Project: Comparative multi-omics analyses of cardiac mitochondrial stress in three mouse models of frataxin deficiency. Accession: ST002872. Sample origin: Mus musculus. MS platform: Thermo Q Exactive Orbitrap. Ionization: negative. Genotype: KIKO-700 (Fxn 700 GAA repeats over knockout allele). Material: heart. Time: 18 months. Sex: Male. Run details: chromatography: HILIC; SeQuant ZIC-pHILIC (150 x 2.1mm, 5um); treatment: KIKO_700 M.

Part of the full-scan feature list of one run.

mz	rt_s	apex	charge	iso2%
181.014	11	1.4e4	-	-
177.048	15	1.4e4	-	-
134.897	17	2.2e4	-	-
193.014	17	1.6e4	-	-
107.008	17	1.5e4	-	-
183.030	17	1.5e4	-	-
112.083	17	1.4e4	-	-
156.050	17	1.3e4	-	-
123.003	17	1.2e4	-	-
201.113	20	1.8e4	-	-
119.025	20	1.7e4	-	-
135.031	21	5.0e4	-	-
199.061	21	1.4e4	-	-
186.077	21	1.3e4	-	-
173.035	21	1.3e4	-	-
112.020	21	1.3e4	-	-
346.056	21	1.3e4	-	-
177.048	23	1.4e4	-	-
213.067	23	1.3e4	-	-
148.970	24	1.5e4	-	-
118.030	25	1.4e4	-	-
131.967	26	1.6e4	-	-
112.057	28	1.3e4	-	-
137.010	28	1.3e4	-	-
163.025	29	1.9e4	-	-
151.026	29	1.3e4	-	-
205.072	32	1.5e4	-	-
277.144	32	1.3e4	-	-
149.988	33	8.7e4	-	-
109.001	33	4.8e4	-	-
121.041	33	3.7e4	-	-
112.023	33	2.9e4	-	-
151.008	33	1.9e4	-	-
149.977	33	1.8e4	-	-
128.042	33	1.4e4	-	-
141.038	33	1.3e4	-	-
110.001	34	4.5e4	-	-
205.062	36	1.4e4	-	-
135.003	36	1.4e4	-	-
179.902	36	1.3e4	-	-
